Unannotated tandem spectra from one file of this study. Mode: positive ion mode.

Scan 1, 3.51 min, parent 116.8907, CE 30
30-100%: 116.8909. 5-30%: 40.9613. 0-5%: 72.0809 / 100.0757.

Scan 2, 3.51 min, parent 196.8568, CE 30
30-100%: 112.8957.

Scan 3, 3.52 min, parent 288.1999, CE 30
30-100%: 144.1020 / 145.1051. 5-30%: 288.1999.

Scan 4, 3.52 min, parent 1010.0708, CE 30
30-100%: 112.8956 / 114.8929 / 262.7578 / 338.6879 / 936.1384 / 1010.0711. 5-30%: 116.8910 / 226.8489 / 260.7607 / 264.7553 / 334.6936 / 336.6904 / 340.6844 / 486.5523 / 488.5493 / 562.4801 / 708.3494 / 710.3470 / 712.3443 / 714.3409 / 786.2729 / 858.2104 / 860.2089 / 862.2078 / 934.1416. 0-5%: 186.8284 / 188.8258 / 266.7527 / 484.5549 / 490.5471 / 560.4847 / 636.4142 / 638.4136 / 784.2804 / 788.2733.

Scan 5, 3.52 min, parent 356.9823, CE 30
30-100%: 226.8426 / 226.8585.

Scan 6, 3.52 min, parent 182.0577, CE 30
30-100%: 182.0578. 0-5%: 100.1122 / 154.0724 / 154.0863.

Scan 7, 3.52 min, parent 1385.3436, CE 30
30-100%: 206.8859 / 226.8491 / 290.8473 / 292.8453. 5-30%: 208.8839 / 291.8508 / 374.8095 / 458.7702 / 460.7689 / 542.7319 / 544.7294 / 710.6544 / 794.6146 / 796.6104 / 878.5756 / 880.5757 / 962.5348 / 964.5359 / 1047.4995 / 1048.4954 / 1049.4962 / 1090.4774 / 1132.4584 / 1133.4592 / 1174.4393 / 1175.4370 / 1216.4186. 0-5%: 207.8893 / 626.6931 / 712.6553 / 1046.4976 / 1048.9952 / 1089.4843 / 1091.4777 / 1132.9590 / 1217.4233.

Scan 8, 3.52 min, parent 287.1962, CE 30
30-100%: 144.1019. 5-30%: 287.1964.

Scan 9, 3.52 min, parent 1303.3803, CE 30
30-100%: 206.8858 / 208.8838 / 226.8518 / 290.8472 / 292.8456. 5-30%: 458.7698 / 460.7684 / 542.7315 / 544.7299 / 796.6122 / 880.5764 / 882.5736 / 964.5356 / 965.5375 / 966.5330 / 1050.4954.

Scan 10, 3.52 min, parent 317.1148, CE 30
30-100%: 226.8508 / 317.1144. 5-30%: 196.8781.

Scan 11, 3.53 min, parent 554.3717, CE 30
30-100%: 226.8509 / 226.8538 / 554.3723.

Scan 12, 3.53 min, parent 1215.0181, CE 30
30-100%: 226.8387 / 226.8563. 5-30%: 226.8278 / 305.9770 / 358.9799 / 360.9757 / 840.0027 / 842.0007.

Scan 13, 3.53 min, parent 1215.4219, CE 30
30-100%: 206.8859 / 226.8491 / 290.8474. 5-30%: 292.8455 / 374.8094 / 458.7706 / 542.7317 / 626.6913 / 710.6552 / 794.6155 / 795.6199 / 878.5756 / 879.5798 / 962.5365 / 963.5400.

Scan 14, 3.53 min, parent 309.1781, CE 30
30-100%: 166.0838 / 309.1785.

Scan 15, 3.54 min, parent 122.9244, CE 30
30-100%: 122.9245. 5-30%: 123.0554 / 123.0916. 0-5%: 123.0665.

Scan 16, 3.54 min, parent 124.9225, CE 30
30-100%: 40.9613 / 124.9227. 5-30%: 96.0683 / 97.0761 / 107.0604.

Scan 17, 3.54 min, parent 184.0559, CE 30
30-100%: 184.0556. 0-5%: 100.1121 / 166.0501.

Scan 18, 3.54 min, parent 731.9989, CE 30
30-100%: 91.9665 / 108.9928 / 226.8450 / 303.9792 / 305.9767 / 356.9825 / 358.9793.

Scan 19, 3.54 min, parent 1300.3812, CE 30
30-100%: 206.8859 / 226.8490 / 290.8474 / 964.5356. 5-30%: 208.8837 / 292.8455 / 374.8079 / 458.7704 / 460.7687 / 542.7324 / 544.7299 / 710.6587 / 712.6507 / 794.6127 / 796.6133 / 878.5783 / 880.5748 / 962.5369 / 1046.4994 / 1048.4967 / 1132.4606. 0-5%: 291.8511 / 963.5397 / 1047.4998 / 1090.4794.

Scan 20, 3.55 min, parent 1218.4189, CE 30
30-100%: 206.8858 / 208.8839 / 226.8462 / 290.8474 / 292.8453 / 882.5749 / 966.5331. 5-30%: 294.8444 / 374.8092 / 458.7701 / 460.7676 / 544.7297 / 712.6523 / 714.6489 / 796.6161 / 798.6122 / 880.5768 / 964.5355 / 1050.4967.

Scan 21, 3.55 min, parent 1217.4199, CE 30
30-100%: 206.8859 / 290.8474 / 292.8456. 5-30%: 207.8890 / 208.8839 / 226.8488 / 291.8504 / 374.8081 / 458.7695 / 460.7685 / 542.7313 / 544.7305 / 626.6948 / 712.6536 / 796.6147 / 797.6154 / 880.5731 / 881.5769 / 964.5370 / 965.5369 / 1049.4995. 0-5%: 376.8070 / 459.7740 / 543.7341 / 545.7330 / 628.6924 / 710.6535 / 794.6152 / 795.6179 / 878.5754 / 879.5773 / 963.5354 / 1006.5178 / 1048.4946.

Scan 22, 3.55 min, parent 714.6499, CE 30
30-100%: 122.9245 / 124.9226 / 206.8859 / 208.8838 / 292.8453 / 460.7682 / 462.7660. 5-30%: 226.8554 / 290.8478 / 544.7290 / 546.7297.

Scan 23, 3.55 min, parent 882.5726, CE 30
30-100%: 122.9244 / 124.9227 / 206.8858 / 208.8837 / 226.8443 / 292.8457 / 544.7299 / 546.7270. 5-30%: 210.8821 / 226.8617 / 290.8473 / 294.8447 / 458.7710 / 460.7679 / 462.7674 / 542.7323 / 628.6904 / 630.6899 / 714.6517.

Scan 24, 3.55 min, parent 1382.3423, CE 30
30-100%: 206.8859 / 290.8473 / 458.7699 / 962.5361 / 1046.4989. 5-30%: 226.8406 / 226.8566 / 542.7311 / 794.6154 / 878.5757 / 1130.4558 / 1214.4222.

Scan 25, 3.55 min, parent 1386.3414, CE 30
30-100%: 206.8860 / 226.8501 / 290.8473 / 292.8450. 5-30%: 208.8838 / 226.8231 / 458.7711 / 460.7686 / 542.7314 / 544.7311 / 880.5743 / 882.5751 / 964.5344 / 966.5350 / 1048.4963 / 1049.4965 / 1050.4982 / 1132.4595 / 1133.4602 / 1134.4594.

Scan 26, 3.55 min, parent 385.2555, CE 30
30-100%: 132.1019 / 254.1611. 5-30%: 195.1129 / 226.8543 / 385.2555.

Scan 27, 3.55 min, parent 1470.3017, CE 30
30-100%: 206.8858 / 226.8490 / 290.8475 / 292.8450. 5-30%: 208.8837 / 458.7706 / 460.7680 / 542.7325 / 544.7314 / 964.5352 / 1048.4945 / 1050.4922 / 1132.4572 / 1133.4622 / 1134.4600 / 1175.4384 / 1218.4178 / 1259.3989.

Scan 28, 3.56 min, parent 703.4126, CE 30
30-100%: 703.4135. 5-30%: 226.8454. 0-5%: 89.0596 / 226.8540 / 226.8634.

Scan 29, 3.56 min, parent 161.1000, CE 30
30-100%: 161.1003. 5-30%: 99.0998. 0-5%: 58.0652 / 72.0809 / 98.0965.

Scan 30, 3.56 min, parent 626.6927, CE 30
30-100%: 122.9244 / 206.8857 / 290.8473 / 458.7698. 5-30%: 226.8529 / 374.8083 / 542.7314. 0-5%: 226.8373.

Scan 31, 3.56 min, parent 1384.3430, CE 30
30-100%: 206.8859 / 226.8539 / 290.8473 / 1048.4941. 5-30%: 208.8841 / 226.8381 / 292.8453 / 374.8092 / 458.7699 / 460.7685 / 542.7310 / 544.7289 / 796.6108 / 878.5745 / 880.5760 / 962.5366 / 964.5322 / 1046.4969 / 1131.4620 / 1132.4569 / 1173.4315 / 1216.4131.

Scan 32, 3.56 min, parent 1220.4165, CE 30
30-100%: 206.8856 / 208.8840 / 226.8406 / 226.8565 / 290.8472 / 292.8457. 5-30%: 294.8437 / 798.6119 / 882.5767 / 966.5328 / 968.5319.

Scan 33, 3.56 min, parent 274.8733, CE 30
30-100%: 122.9245 / 226.8534. 5-30%: 190.9119.

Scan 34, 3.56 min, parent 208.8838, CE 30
30-100%: 122.9245 / 124.9227. 0-5%: 163.0867.

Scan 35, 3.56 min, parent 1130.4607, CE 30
30-100%: 122.9245 / 206.8858 / 290.8473 / 794.6147. 5-30%: 226.8487 / 374.8090 / 458.7691 / 542.7314 / 626.6934 / 710.6538 / 878.5764 / 962.5370. 0-5%: 1046.5022.

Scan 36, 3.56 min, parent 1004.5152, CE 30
30-100%: 122.9245 / 206.8858 / 226.8390 / 226.8549 / 290.8474 / 458.7708. 5-30%: 542.7328 / 962.5355.

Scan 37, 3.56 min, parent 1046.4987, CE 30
30-100%: 122.9245 / 206.8858 / 290.8473 / 542.7312 / 710.6543. 5-30%: 226.8425 / 226.8584 / 374.8086 / 458.7699 / 626.6928 / 794.6151 / 878.5771. 0-5%: 962.5357.

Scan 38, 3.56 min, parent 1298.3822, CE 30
30-100%: 206.8859 / 226.8491 / 290.8473 / 878.5766 / 962.5386. 5-30%: 374.8086 / 458.7695 / 542.7319 / 710.6531 / 794.6125 / 1046.5006 / 1130.4559. 0-5%: 626.6945.

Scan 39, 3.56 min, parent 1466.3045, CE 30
30-100%: 206.8859 / 290.8473 / 458.7697 / 1046.4990 / 1130.4609 / 1214.4218. 5-30%: 226.8403 / 226.8537 / 226.8562 / 374.8087 / 542.7311 / 794.6136 / 878.5755 / 962.5385 / 1298.3820.

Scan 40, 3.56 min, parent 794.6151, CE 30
30-100%: 122.9245 / 206.8858 / 290.8472 / 458.7700 / 542.7312. 5-30%: 626.6923. 0-5%: 226.8497 / 374.8082.
